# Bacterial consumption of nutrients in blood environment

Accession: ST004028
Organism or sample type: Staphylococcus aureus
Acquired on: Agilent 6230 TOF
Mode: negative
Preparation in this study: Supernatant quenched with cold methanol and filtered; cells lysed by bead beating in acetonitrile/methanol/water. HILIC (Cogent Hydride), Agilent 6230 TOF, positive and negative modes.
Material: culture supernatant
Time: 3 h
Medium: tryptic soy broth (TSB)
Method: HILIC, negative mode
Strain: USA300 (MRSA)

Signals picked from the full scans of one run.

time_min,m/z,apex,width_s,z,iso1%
1.38,441.114,7.6e3,8,-,-
1.38,533.195,7.4e3,6,-,-
1.38,450.141,7.4e3,10,-,-
1.38,703.261,7.3e3,10,-,-
1.38,632.236,6.8e3,7,-,-
1.38,395.125,6.7e3,9,-,-
1.38,291.069,6.7e3,5,-,-
1.38,671.267,6.4e3,4,-,-
1.38,800.333,6.3e3,4,-,-
1.38,574.181,6.3e3,7,-,-
1.38,796.306,6.3e3,6,-,-
1.40,348.133,3.6e4,11,-,-
1.40,362.147,3.3e4,10,-,-
1.40,588.198,3.2e4,10,-,-
1.40,364.139,1.6e4,6,-,-
1.40,296.057,1.5e4,5,-,-
1.40,519.163,1.5e4,8,-,-
1.40,255.073,1.0e4,5,-,-
1.40,872.310,8.0e3,6,-,-
1.40,489.179,7.9e3,4,-,-
1.40,709.240,6.2e3,7,-,-
1.42,402.151,1.1e4,13,-,-
1.43,503.197,1.8e4,7,-,-
1.43,334.114,1.1e4,8,-,-
1.43,342.049,1.0e4,4,-,-
1.43,374.130,9.9e3,6,-,-
1.43,660.208,7.7e3,6,-,-
1.43,526.166,6.1e3,6,-,-
1.45,266.079,1.9e4,10,-,-
1.45,240.022,1.3e4,6,-,-
1.47,383.059,3.3e4,8,-,-
1.47,339.033,2.7e4,7,-,-
1.47,383.115,2.0e4,15,-,-
1.47,626.170,1.9e4,11,1,37
1.47,571.496,1.9e4,7,-,-
1.47,190.034,1.8e4,10,-,-
1.47,251.050,1.2e4,6,-,-
1.47,249.964,1.2e4,19,-,-
1.47,158.990,1.1e4,20,-,-
1.47,264.934,9.4e3,19,-,-
1.48,204.049,5.1e4,18,-,-
1.48,365.049,4.7e4,7,-,-
1.48,188.019,4.7e4,7,-,-
1.48,224.048,2.7e4,14,-,-
1.48,432.133,2.3e4,13,-,-
1.48,325.181,1.9e4,23,-,-
1.48,202.035,1.8e4,10,-,-
1.48,303.080,1.8e4,5,-,-
1.48,190.066,1.7e4,5,-,-
1.48,403.074,1.4e4,9,-,-
1.48,385.077,1.1e4,10,-,-
1.50,329.013,3.6e4,5,-,-
1.50,424.160,3.5e4,5,-,-
1.50,176.053,3.1e4,12,-,-
1.50,153.030,3.1e4,5,-,-
1.50,234.052,3.0e4,7,-,-
1.50,218.097,2.7e4,4,-,-
1.50,256.076,2.6e4,12,-,-
1.50,429.147,2.5e4,5,-,-
1.50,170.044,1.6e4,6,-,-
1.50,401.065,1.3e4,8,-,-
1.50,306.077,1.2e4,5,-,-
1.52,352.086,5.2e4,3,-,-
1.52,479.160,4.9e4,5,1,40
1.52,410.142,4.5e4,3,-,-
1.52,337.059,4.0e4,7,-,-
1.52,138.983,3.6e4,5,-,-
1.52,299.080,3.4e4,7,-,-
1.52,544.179,2.9e4,3,-,-
1.52,653.219,2.7e4,6,-,-
1.52,175.033,2.6e4,10,-,-
1.52,273.990,2.3e4,5,-,-
1.52,673.243,2.2e4,4,-,-
1.52,196.035,2.2e4,24,-,-
1.52,272.997,2.0e4,4,-,-
1.52,305.086,1.6e4,8,-,-
1.52,232.049,1.5e4,5,-,-
1.52,531.195,1.4e4,8,-,-
1.52,249.067,1.4e4,7,-,-
1.52,198.032,1.0e4,16,-,-
1.53,160.060,5.0e4,8,-,-
1.53,194.996,3.6e4,4,-,-
1.53,557.241,3.4e4,4,-,-
1.53,262.060,3.4e4,17,-,-
1.53,132.029,2.5e4,8,-,-
1.53,414.109,1.6e4,12,-,-
1.53,200.054,1.5e4,7,-,-
1.53,301.025,1.4e4,8,-,-
1.53,378.019,1.1e4,6,-,-
1.55,379.120,4.7e4,7,1,28
1.55,289.098,3.9e4,5,-,-
1.55,768.344,3.6e4,4,-,-
1.55,218.063,3.6e4,9,-,-
1.55,669.314,3.3e4,5,-,-
1.55,79.957,3.0e4,10,-,-
1.55,703.276,2.6e4,4,-,-
1.55,245.075,2.4e4,9,-,-
1.55,317.101,2.4e4,8,-,-
1.55,507.173,2.2e4,8,-,-
1.55,207.993,2.2e4,7,-,-
1.55,268.058,2.0e4,4,-,-
1.55,229.039,1.9e4,15,-,-
1.55,388.969,1.8e4,4,-,-
1.55,183.975,1.5e4,8,-,-
1.55,546.194,1.5e4,4,-,-
1.55,274.072,1.5e4,4,-,-
1.57,580.200,4.9e4,5,1,32
1.57,394.120,3.0e4,7,-,-
1.57,276.087,2.8e4,15,-,-
1.57,592.212,2.4e4,5,-,-
1.57,368.101,2.2e4,6,-,-
1.57,437.131,2.0e4,9,-,-
1.57,173.009,2.0e4,16,-,-
1.57,290.093,1.9e4,8,-,-
1.57,151.006,1.9e4,6,-,-
1.57,122.975,1.6e4,6,-,-
1.57,571.247,1.3e4,4,-,-
1.57,219.052,1.2e4,10,-,-
1.58,572.235,4.7e4,6,-,-
1.58,585.259,4.6e4,5,-,-
1.58,285.071,4.2e4,8,-,-
1.58,406.135,3.7e4,7,-,-
1.58,475.188,3.3e4,9,-,-
1.58,244.059,3.3e4,7,-,-
1.58,359.051,3.1e4,6,-,-
1.58,509.177,2.3e4,5,1,54
1.58,185.992,2.0e4,7,-,-
1.58,414.102,1.9e4,9,-,-
1.58,553.289,1.7e4,8,-,-
1.58,409.136,1.6e4,5,-,-
1.58,180.007,1.2e4,14,-,-
1.60,182.997,3.7e4,12,-,-
1.60,534.291,1.4e4,4,-,-
1.60,273.002,1.2e4,8,-,-
1.60,312.158,1.1e4,5,-,-
1.60,565.178,1.1e4,6,-,-
1.60,199.004,1.0e4,6,-,-
1.60,651.258,9.5e3,7,-,-
1.62,428.097,5.3e4,7,-,-
1.62,353.057,4.6e4,11,-,-
1.62,486.104,3.0e4,6,-,-
1.62,455.031,2.8e4,5,-,-
1.62,288.977,2.8e4,10,-,-
1.62,446.093,2.6e4,6,-,-
1.62,195.992,2.2e4,9,-,-
1.62,184.015,2.1e4,6,-,-
1.62,450.150,2.1e4,5,-,-
1.62,613.151,2.0e4,7,-,-
1.62,137.970,1.8e4,15,-,-
1.62,423.146,1.7e4,10,-,-
1.62,130.956,1.3e4,13,-,-
1.62,654.227,8.7e3,8,-,-
1.63,336.990,3.9e4,7,-,-
1.63,571.134,3.4e4,9,-,-
1.63,551.152,3.1e4,5,-,-
1.63,511.153,2.7e4,7,-,-
1.63,449.135,2.5e4,5,-,-
1.63,387.062,1.8e4,11,-,-
1.63,429.094,1.5e4,6,-,-
1.63,140.931,1.4e4,25,-,-
1.63,682.232,1.3e4,5,-,-
1.63,450.052,1.2e4,6,-,-
1.63,449.054,1.2e4,5,-,-
1.63,514.122,1.1e4,4,-,-
1.63,154.965,1.0e4,12,-,-
1.63,198.024,9.8e3,6,-,-
1.65,178.839,3.8e4,8,-,-
1.65,233.946,3.2e4,6,-,-
1.65,212.910,3.0e4,6,-,-
1.65,137.891,2.8e4,17,-,-
1.65,314.904,2.3e4,7,-,-
1.65,159.964,2.2e4,8,-,-
1.65,707.264,2.2e4,6,-,-
1.65,176.934,2.2e4,6,-,-
1.65,361.043,2.0e4,9,-,-
1.65,574.126,1.9e4,5,-,-
1.65,630.817,1.9e4,5,-,-
1.65,180.838,1.8e4,6,-,-
1.65,543.149,1.8e4,4,-,-
1.65,510.858,1.7e4,5,-,-
1.65,335.962,1.6e4,6,-,-
1.65,435.047,1.6e4,5,-,-
1.65,658.167,1.5e4,5,-,-
1.65,532.840,1.5e4,6,-,-
1.65,294.927,1.4e4,4,-,-
1.65,496.144,1.2e4,6,-,-
1.65,601.177,1.1e4,4,-,-
1.65,286.067,1.1e4,5,-,-
1.65,145.923,1.1e4,7,-,-
1.65,1158.992,1.0e4,7,-,-
1.65,280.981,9.4e3,4,-,-
1.65,668.237,8.7e3,4,-,-
1.67,573.105,3.3e4,5,-,-
1.67,360.034,2.7e4,7,-,-
1.67,224.027,2.7e4,6,-,-
1.67,225.085,2.6e4,7,-,-
1.67,1057.884,2.3e4,14,-,-
1.67,1056.933,1.7e4,9,-,-
1.67,430.091,1.3e4,5,-,-
1.67,260.986,1.3e4,5,-,-
